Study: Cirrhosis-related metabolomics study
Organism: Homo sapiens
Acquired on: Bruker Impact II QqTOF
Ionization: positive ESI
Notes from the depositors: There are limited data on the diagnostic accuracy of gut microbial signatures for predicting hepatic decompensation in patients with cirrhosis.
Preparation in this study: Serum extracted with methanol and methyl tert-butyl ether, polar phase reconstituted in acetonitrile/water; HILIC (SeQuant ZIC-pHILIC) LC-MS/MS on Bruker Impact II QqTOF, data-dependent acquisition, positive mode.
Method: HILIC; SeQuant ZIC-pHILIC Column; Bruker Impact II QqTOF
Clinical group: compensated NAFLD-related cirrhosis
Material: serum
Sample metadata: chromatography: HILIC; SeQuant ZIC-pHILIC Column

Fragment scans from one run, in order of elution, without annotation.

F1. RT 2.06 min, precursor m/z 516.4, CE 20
87.0: 13, 87.1: 10, 89.1: 100, 101.1: 20, 101.1: 24, 103.1: 66, 115.1: 9, 117.1: 16, 133.1: 51, 145.1: 19, 147.1: 38, 159.1: 13, 161.1: 12, 177.1: 13, 191.1: 14, 205.1: 9, 229.1: 42, 257.2: 18, 315.2: 30, 427.3: 14, 485.3: 100, 499.4: 27, 500.4: 9, 503.3: 20, 506.9: 12, 507.9: 10, 514.4: 14, 516.4: 99

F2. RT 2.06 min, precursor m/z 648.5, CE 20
87.0: 17, 87.1: 9, 89.1: 92, 101.1: 20, 101.1: 24, 103.1: 57, 115.1: 16, 117.1: 13, 129.1: 11, 131.1: 10, 133.1: 88, 145.1: 6, 145.1: 27, 147.1: 61, 159.1: 24, 161.1: 17, 177.1: 27, 189.2: 10, 191.1: 30, 203.2: 9, 205.1: 12, 235.2: 8, 249.2: 8, 631.4: 8, 646.0: 10, 646.5: 100, 646.8: 17, 648.5: 92

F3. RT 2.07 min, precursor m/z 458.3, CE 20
85.1: 5, 87.0: 11, 87.1: 6, 89.1: 100, 101.1: 19, 101.1: 14, 103.1: 64, 115.1: 6, 115.1: 9, 117.1: 12, 133.1: 39, 145.1: 11, 147.1: 34, 161.1: 11, 177.1: 6, 191.1: 9, 205.1: 7, 249.2: 6, 257.2: 18, 427.3: 14, 439.3: 6, 441.3: 62, 442.3: 16, 443.3: 6, 448.8: 5, 456.3: 12, 456.4: 7, 458.3: 58

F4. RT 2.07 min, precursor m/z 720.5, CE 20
87.0: 11, 87.1: 9, 89.1: 70, 101.1: 17, 101.1: 23, 103.1: 45, 115.1: 19, 117.1: 15, 129.1: 11, 131.1: 7, 131.1: 12, 133.1: 74, 145.1: 7, 145.1: 28, 147.1: 55, 159.1: 29, 161.1: 17, 177.1: 27, 189.2: 10, 191.1: 29, 203.2: 11, 205.2: 15, 235.2: 8, 249.2: 6, 685.4: 7, 718.5: 35, 720.2: 11, 720.5: 100

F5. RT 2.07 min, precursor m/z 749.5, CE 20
87.0: 13, 87.1: 14, 89.1: 87, 101.1: 23, 101.1: 32, 103.1: 63, 115.1: 27, 117.1: 17, 129.1: 15, 131.1: 18, 133.1: 97, 145.1: 34, 147.1: 66, 159.1: 34, 161.1: 18, 175.1: 9, 177.1: 36, 189.2: 12, 191.1: 42, 203.2: 12, 205.1: 24, 235.2: 15, 249.2: 11, 713.5: 10, 747.5: 23, 747.9: 14, 749.2: 16, 749.5: 100

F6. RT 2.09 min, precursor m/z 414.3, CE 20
73.1: 4, 87.0: 8, 87.1: 6, 89.1: 68, 101.1: 13, 101.1: 14, 103.1: 68, 115.1: 4, 115.1: 5, 117.1: 3, 117.1: 16, 131.1: 4, 133.1: 17, 145.1: 9, 147.1: 24, 161.1: 18, 177.1: 6, 189.2: 3, 205.1: 10, 219.2: 4, 229.2: 3, 263.2: 4, 339.2: 4, 397.3: 100, 398.3: 15, 399.3: 4, 412.3: 5, 414.3: 34

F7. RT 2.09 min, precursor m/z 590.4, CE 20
87.0: 16, 89.1: 100, 101.1: 16, 101.1: 21, 103.1: 51, 115.1: 11, 117.1: 12, 129.1: 7, 131.1: 7, 131.1: 6, 133.1: 79, 145.1: 17, 147.1: 44, 159.1: 12, 161.1: 11, 177.1: 27, 189.2: 8, 191.1: 21, 205.2: 9, 235.2: 7, 573.4: 12, 579.9: 7, 580.9: 6, 587.4: 9, 587.9: 12, 588.1: 7, 588.4: 45, 590.4: 91

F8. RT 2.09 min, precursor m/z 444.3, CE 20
87.0: 8, 89.1: 100, 90.1: 5, 101.1: 14, 101.1: 7, 103.1: 45, 115.1: 5, 117.1: 9, 131.1: 5, 133.1: 44, 145.1: 9, 147.1: 33, 159.1: 8, 161.1: 6, 177.1: 8, 191.1: 11, 205.2: 6, 235.2: 6, 257.2: 11, 411.2: 5, 425.3: 9, 427.3: 59, 428.3: 14, 429.3: 5, 429.3: 6, 442.3: 8, 442.3: 11, 444.3: 46

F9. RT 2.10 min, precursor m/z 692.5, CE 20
87.0: 13, 87.1: 12, 89.1: 83, 101.1: 19, 101.1: 22, 103.1: 61, 115.1: 14, 117.1: 12, 129.1: 10, 131.1: 12, 133.1: 83, 145.1: 23, 147.1: 60, 159.1: 20, 161.1: 19, 177.1: 31, 189.2: 10, 191.1: 31, 203.2: 9, 205.2: 15, 235.2: 9, 689.5: 9, 689.8: 11, 690.0: 16, 690.2: 10, 690.5: 100, 690.8: 15, 692.5: 93

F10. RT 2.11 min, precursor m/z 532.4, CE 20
87.0: 13, 87.1: 6, 89.1: 100, 101.1: 14, 101.1: 14, 103.1: 44, 115.1: 7, 117.1: 8, 129.1: 6, 133.1: 66, 145.1: 12, 147.1: 33, 159.1: 11, 161.1: 7, 177.1: 18, 191.1: 13, 257.2: 10, 315.2: 8, 343.3: 7, 499.3: 24, 501.3: 9, 513.4: 8, 515.4: 19, 517.3: 12, 521.9: 7, 529.9: 7, 530.4: 33, 532.4: 61

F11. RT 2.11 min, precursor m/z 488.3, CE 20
87.0: 16, 87.1: 6, 89.1: 100, 90.1: 6, 101.1: 15, 101.1: 11, 103.1: 57, 117.1: 8, 133.1: 65, 145.1: 8, 147.1: 37, 159.1: 6, 161.1: 7, 177.1: 13, 191.1: 14, 229.2: 26, 257.2: 15, 287.2: 12, 399.2: 7, 457.3: 50, 469.3: 9, 471.3: 47, 472.3: 10, 475.3: 11, 477.8: 7, 486.3: 12, 486.4: 18, 488.4: 79

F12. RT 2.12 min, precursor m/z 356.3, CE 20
85.1: 7, 87.0: 6, 89.1: 93, 101.1: 19, 103.1: 85, 104.1: 8, 115.1: 8, 117.1: 13, 133.1: 9, 147.1: 46, 161.1: 23, 205.1: 16, 338.3: 7, 339.2: 100, 340.2: 20

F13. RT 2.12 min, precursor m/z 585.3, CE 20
87.1: 4, 89.1: 26, 101.1: 4, 101.1: 7, 103.1: 13, 115.1: 4, 117.1: 4, 129.1: 3, 133.1: 17, 145.1: 6, 147.1: 10, 159.1: 5, 177.1: 6, 191.1: 6, 286.1: 4, 299.1: 100, 300.1: 21, 583.4: 3, 583.7: 3, 585.3: 16

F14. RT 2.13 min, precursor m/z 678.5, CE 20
87.0: 15, 87.1: 13, 89.1: 91, 101.1: 19, 101.1: 20, 103.1: 53, 115.1: 14, 117.1: 14, 131.1: 10, 133.1: 100, 145.1: 20, 147.1: 53, 159.1: 14, 161.1: 14, 177.1: 33, 189.2: 12, 191.1: 25, 205.2: 13, 235.2: 11, 663.5: 25, 664.5: 9, 675.5: 20, 675.8: 14, 676.0: 30, 676.1: 15, 676.5: 82, 676.8: 10, 678.5: 90

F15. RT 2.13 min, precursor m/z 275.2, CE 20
67.1: 9, 69.0: 6, 69.1: 48, 70.1: 5, 79.1: 5, 81.1: 11, 83.1: 37, 93.1: 8, 97.1: 82, 98.1: 10, 107.1: 15, 111.1: 5, 123.1: 6, 125.1: 100, 126.1: 7, 135.1: 5, 143.1: 5, 153.1: 8, 171.1: 85, 172.1: 9, 189.1: 84, 190.1: 7, 221.2: 4, 239.2: 10, 257.2: 78, 258.2: 10

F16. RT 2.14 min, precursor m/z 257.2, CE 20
69.1: 100, 81.1: 17, 83.1: 33, 97.1: 66, 107.1: 27, 125.1: 68, 135.1: 14, 171.1: 32, 189.1: 19, 257.2: 67

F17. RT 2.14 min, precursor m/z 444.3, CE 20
85.1: 4, 87.0: 9, 87.1: 4, 89.1: 100, 90.1: 4, 101.1: 12, 101.1: 5, 103.1: 50, 117.1: 6, 133.1: 47, 134.1: 4, 147.1: 32, 161.1: 7, 177.1: 7, 191.1: 12, 205.1: 6, 235.2: 3, 249.2: 5, 257.2: 9, 413.3: 3, 425.3: 5, 427.3: 68, 428.3: 18, 429.3: 4, 429.3: 4, 442.3: 5, 442.3: 5, 444.3: 56

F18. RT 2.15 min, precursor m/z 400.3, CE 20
73.1: 3, 85.1: 3, 87.0: 7, 87.1: 3, 89.1: 97, 90.1: 4, 101.1: 15, 101.1: 5, 103.1: 61, 115.1: 3, 117.1: 8, 129.1: 3, 133.1: 32, 147.1: 37, 148.1: 3, 159.1: 3, 161.1: 11, 191.1: 17, 205.1: 11, 219.2: 3, 249.2: 7, 325.2: 3, 381.3: 3, 383.3: 100, 384.3: 18, 385.3: 4, 398.3: 4, 400.3: 21

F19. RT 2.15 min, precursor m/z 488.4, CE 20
87.0: 14, 87.1: 5, 89.1: 100, 101.1: 9, 101.1: 8, 103.1: 48, 117.1: 6, 129.1: 5, 131.1: 5, 133.1: 63, 145.1: 4, 147.1: 36, 161.1: 6, 177.1: 14, 191.1: 14, 205.2: 6, 229.2: 17, 257.2: 14, 287.2: 8, 457.3: 31, 469.3: 5, 471.3: 48, 472.3: 11, 475.3: 7, 478.8: 5, 486.3: 10, 486.4: 12, 488.4: 95

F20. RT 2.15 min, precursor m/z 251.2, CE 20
69.1: 37, 87.0: 36, 99.0: 46, 101.1: 84, 117.1: 100, 167.1: 68

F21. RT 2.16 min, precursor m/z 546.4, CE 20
87.0: 9, 89.1: 86, 101.1: 13, 101.1: 12, 103.1: 45, 117.1: 8, 133.1: 62, 145.1: 10, 147.1: 38, 161.1: 11, 171.1: 9, 177.1: 12, 191.1: 14, 255.2: 8, 257.2: 31, 343.3: 21, 425.3: 8, 427.3: 16, 511.3: 7, 513.4: 57, 514.4: 16, 529.4: 26, 530.4: 9, 531.4: 41, 532.4: 12, 535.9: 6, 544.4: 20, 546.4: 100

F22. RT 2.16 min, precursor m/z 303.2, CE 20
69.1: 100, 81.1: 14, 83.1: 19, 93.1: 15, 95.1: 21, 97.1: 27, 97.1: 14, 101.1: 16, 107.1: 19, 109.1: 14, 111.1: 16, 113.1: 83, 121.1: 24, 135.1: 50, 139.1: 36, 153.1: 36, 185.1: 28, 199.1: 25, 203.1: 24, 217.1: 38, 229.1: 11, 271.2: 74, 285.2: 97, 286.2: 20

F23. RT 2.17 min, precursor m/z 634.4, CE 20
85.1: 6, 87.0: 12, 87.1: 7, 89.1: 100, 101.1: 18, 101.1: 17, 103.1: 55, 115.1: 9, 117.1: 10, 129.1: 7, 131.1: 7, 133.1: 80, 145.1: 14, 147.1: 41, 159.1: 12, 161.1: 12, 177.1: 23, 189.2: 7, 191.1: 21, 205.1: 13, 235.2: 8, 617.4: 10, 631.5: 9, 632.0: 14, 632.1: 8, 632.5: 53, 632.8: 9, 634.4: 98

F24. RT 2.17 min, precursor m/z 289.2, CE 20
67.1: 5, 69.0: 4, 69.1: 28, 81.1: 6, 83.1: 21, 93.1: 4, 97.1: 59, 107.1: 16, 121.1: 4, 125.1: 75, 135.1: 6, 139.1: 5, 143.1: 5, 153.1: 4, 171.1: 60, 185.1: 4, 189.1: 40, 203.1: 3, 239.2: 5, 257.2: 100, 271.2: 5, 275.2: 11

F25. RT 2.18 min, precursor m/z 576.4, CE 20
87.0: 10, 87.1: 5, 89.1: 100, 90.1: 6, 101.1: 15, 101.1: 16, 103.1: 42, 115.1: 6, 117.1: 7, 131.1: 5, 133.1: 73, 134.1: 6, 145.1: 13, 147.1: 42, 159.1: 8, 161.1: 9, 177.1: 21, 191.1: 20, 205.1: 8, 235.2: 7, 543.4: 8, 557.4: 6, 559.4: 16, 565.9: 6, 573.4: 7, 573.9: 12, 574.4: 37, 576.4: 95

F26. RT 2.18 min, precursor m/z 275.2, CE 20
67.1: 4, 69.0: 4, 69.1: 38, 79.1: 3, 81.1: 5, 83.1: 22, 87.1: 3, 97.1: 48, 98.1: 5, 107.1: 11, 125.1: 77, 126.1: 7, 135.1: 6, 143.1: 9, 153.1: 7, 171.1: 100, 172.1: 8, 189.1: 65, 190.1: 5, 221.2: 4, 239.2: 5, 257.2: 69, 258.2: 12

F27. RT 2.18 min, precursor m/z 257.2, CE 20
67.1: 13, 69.1: 100, 70.1: 7, 79.1: 6, 81.1: 11, 83.1: 6, 83.1: 33, 93.1: 8, 95.1: 6, 97.1: 63, 98.1: 5, 107.1: 14, 109.1: 5, 123.1: 4, 125.1: 60, 126.1: 6, 135.1: 5, 135.1: 6, 143.1: 6, 171.1: 27, 189.1: 19, 221.2: 5, 223.1: 4, 239.2: 11, 257.2: 77

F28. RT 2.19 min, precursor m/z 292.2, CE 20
67.1: 5, 69.0: 4, 69.1: 30, 81.1: 5, 83.1: 21, 93.1: 3, 97.1: 64, 98.1: 5, 107.1: 14, 125.1: 77, 126.1: 6, 135.1: 4, 143.1: 5, 153.1: 4, 171.1: 69, 172.1: 7, 189.1: 41, 190.1: 4, 221.2: 3, 239.2: 5, 257.2: 100, 258.2: 15, 275.2: 7

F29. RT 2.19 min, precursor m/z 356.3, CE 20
85.1: 4, 87.0: 6, 89.1: 83, 90.1: 5, 101.1: 15, 101.1: 6, 103.1: 86, 104.1: 5, 115.1: 5, 117.1: 13, 133.1: 6, 147.1: 46, 161.1: 21, 175.1: 4, 205.1: 15, 219.2: 4, 223.2: 5, 263.2: 4, 281.2: 6, 339.2: 100, 340.2: 19, 356.3: 6

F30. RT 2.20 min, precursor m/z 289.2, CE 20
67.1: 4, 69.0: 4, 69.1: 30, 79.1: 3, 81.1: 6, 83.1: 20, 93.1: 5, 97.1: 62, 107.1: 14, 121.1: 3, 125.1: 72, 135.1: 4, 139.1: 4, 143.1: 5, 153.1: 4, 171.1: 62, 189.1: 43, 239.2: 4, 257.2: 100, 271.2: 4, 275.2: 9

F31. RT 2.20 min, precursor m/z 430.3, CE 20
85.1: 3, 87.0: 8, 89.1: 100, 90.1: 6, 101.1: 12, 103.1: 31, 117.1: 6, 125.1: 4, 133.1: 53, 141.1: 3, 145.1: 4, 147.1: 21, 161.1: 6, 171.1: 5, 177.1: 11, 191.1: 10, 205.1: 4, 229.2: 25, 235.2: 5, 257.2: 10, 279.2: 4, 399.2: 10, 411.3: 11, 413.3: 68, 414.3: 16, 428.3: 5, 428.3: 5, 430.3: 38

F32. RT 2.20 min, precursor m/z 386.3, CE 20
85.1: 5, 87.0: 7, 89.1: 100, 90.1: 5, 101.1: 11, 101.1: 5, 103.1: 33, 114.1: 9, 115.1: 4, 117.1: 5, 133.1: 50, 134.1: 4, 147.1: 32, 148.1: 3, 161.1: 5, 177.1: 10, 191.1: 10, 205.2: 6, 235.2: 6, 249.2: 5, 293.2: 6, 311.2: 7, 367.3: 8, 369.3: 87, 370.3: 14, 371.3: 4, 386.3: 14

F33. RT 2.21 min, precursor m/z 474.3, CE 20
87.0: 9, 87.1: 4, 89.1: 100, 101.1: 12, 101.1: 5, 103.1: 40, 117.1: 7, 131.1: 7, 133.1: 61, 147.1: 24, 161.1: 6, 177.1: 13, 191.1: 10, 205.2: 5, 229.2: 6, 235.2: 4, 257.2: 10, 315.2: 5, 441.3: 6, 441.3: 5, 443.3: 19, 455.3: 16, 456.3: 5, 457.3: 46, 458.3: 9, 472.3: 5, 472.4: 16, 474.3: 72

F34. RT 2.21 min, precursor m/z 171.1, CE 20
69.1: 38, 79.1: 25, 81.1: 44, 83.1: 100, 97.1: 65, 107.1: 25

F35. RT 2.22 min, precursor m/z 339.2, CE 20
85.1: 5, 87.0: 7, 87.1: 4, 89.1: 100, 101.1: 14, 103.1: 50, 115.1: 6, 133.1: 35, 147.1: 39, 161.1: 5, 191.1: 14, 205.1: 5, 249.2: 5, 325.2: 83, 339.4: 5

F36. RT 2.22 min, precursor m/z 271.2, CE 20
67.1: 10, 69.1: 59, 81.1: 22, 83.1: 9, 83.1: 36, 93.1: 10, 95.1: 14, 97.1: 85, 107.1: 20, 121.1: 10, 123.1: 11, 125.1: 100, 151.1: 9, 153.1: 9, 171.1: 60, 189.1: 40, 195.1: 14, 237.2: 9, 255.2: 15, 257.2: 64, 271.2: 18

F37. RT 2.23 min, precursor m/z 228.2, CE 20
67.1: 42, 69.1: 15, 81.1: 46, 83.1: 32, 93.1: 11, 95.1: 100, 97.1: 12, 97.1: 20, 109.1: 38, 123.1: 20, 123.1: 16, 125.1: 13, 175.2: 19, 193.2: 13

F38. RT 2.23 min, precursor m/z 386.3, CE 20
87.0: 7, 89.1: 100, 90.1: 5, 101.1: 12, 103.1: 42, 114.1: 8, 117.1: 5, 133.1: 59, 134.1: 4, 147.1: 36, 161.1: 6, 177.1: 13, 191.1: 12, 205.2: 6, 235.2: 6, 293.2: 3, 311.2: 4, 367.3: 3, 369.3: 88, 370.3: 17, 371.3: 3, 386.3: 15

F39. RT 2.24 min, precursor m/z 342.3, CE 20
85.1: 4, 87.0: 6, 89.1: 100, 90.1: 4, 101.1: 9, 103.1: 54, 104.1: 4, 115.1: 3, 117.1: 4, 133.1: 50, 147.1: 38, 161.1: 10, 191.1: 17, 205.2: 6, 209.1: 3, 223.2: 3, 249.2: 6, 267.2: 5, 325.2: 88, 326.2: 5, 326.2: 13

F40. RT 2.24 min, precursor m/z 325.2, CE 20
87.0: 15, 89.1: 100, 101.1: 67, 103.1: 21, 113.1: 17, 115.1: 19, 117.1: 66, 133.1: 48, 147.1: 19, 175.1: 22, 309.2: 47

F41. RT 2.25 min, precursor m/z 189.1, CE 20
125.1: 100

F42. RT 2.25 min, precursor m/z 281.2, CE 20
67.1: 21, 69.1: 38, 81.1: 38, 83.1: 27, 89.1: 70, 95.1: 28, 101.1: 88, 103.1: 25, 111.0: 24, 113.1: 100, 147.1: 22, 187.1: 21, 244.2: 38

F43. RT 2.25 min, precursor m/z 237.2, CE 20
69.1: 14, 81.1: 15, 89.1: 17, 101.1: 32, 103.1: 48, 113.1: 100, 114.1: 15

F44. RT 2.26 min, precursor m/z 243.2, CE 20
69.1: 99, 83.1: 100, 95.1: 58, 123.1: 85, 151.1: 72, 157.1: 58, 243.2: 59

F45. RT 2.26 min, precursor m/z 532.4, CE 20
87.0: 9, 89.1: 77, 101.1: 10, 101.1: 5, 103.0: 6, 103.1: 38, 117.1: 7, 133.1: 58, 147.1: 31, 161.1: 7, 177.1: 13, 191.1: 12, 257.2: 10, 315.2: 13, 343.3: 7, 411.3: 5, 413.3: 5, 483.3: 8, 499.3: 6, 499.3: 15, 501.3: 17, 515.4: 26, 516.4: 9, 517.3: 10, 522.9: 5, 530.4: 18, 530.4: 8, 532.4: 100

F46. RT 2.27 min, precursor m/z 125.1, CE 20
125.1: 100

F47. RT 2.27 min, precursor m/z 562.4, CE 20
87.0: 10, 89.1: 100, 101.1: 11, 103.0: 9, 103.1: 38, 117.1: 8, 131.1: 8, 133.1: 73, 147.1: 35, 161.1: 11, 177.1: 21, 191.1: 14, 255.2: 15, 257.2: 19, 273.2: 8, 343.3: 36, 425.3: 20, 511.3: 19, 527.3: 12, 529.3: 70, 530.4: 16, 543.4: 12, 545.4: 17, 547.4: 17, 559.9: 7, 560.4: 50, 560.9: 7, 562.4: 87

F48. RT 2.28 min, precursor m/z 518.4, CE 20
87.0: 9, 89.1: 81, 101.1: 10, 103.1: 35, 117.1: 6, 133.1: 63, 147.1: 23, 161.1: 7, 171.1: 11, 177.1: 16, 191.1: 9, 229.2: 39, 257.2: 20, 315.2: 34, 343.3: 6, 427.3: 12, 483.3: 7, 485.3: 100, 486.3: 26, 487.3: 7, 499.4: 7, 501.3: 26, 503.3: 28, 504.3: 7, 507.9: 6, 516.4: 7, 516.4: 20, 518.4: 75

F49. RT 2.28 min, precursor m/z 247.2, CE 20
67.1: 15, 69.1: 15, 79.1: 10, 81.1: 8, 83.1: 46, 95.1: 11, 97.1: 83, 107.1: 21, 123.1: 16, 125.1: 12, 125.1: 100, 126.1: 12, 143.1: 13, 153.1: 9, 171.1: 37, 189.1: 32, 229.2: 72, 230.2: 11

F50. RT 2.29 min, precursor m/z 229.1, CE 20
67.1: 40, 69.1: 36, 79.1: 20, 81.1: 83, 83.1: 66, 87.0: 16, 93.1: 16, 95.1: 78, 97.1: 100, 98.1: 13, 107.1: 29, 109.1: 55, 111.1: 13, 125.1: 92, 135.1: 17, 171.1: 23, 175.2: 26, 189.1: 21, 193.2: 12, 197.1: 12, 229.1: 80

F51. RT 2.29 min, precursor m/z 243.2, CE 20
69.1: 100, 81.1: 32, 83.1: 68, 97.1: 29, 97.1: 32, 111.1: 34, 121.1: 29, 123.1: 58, 157.1: 49, 229.2: 29, 243.2: 39
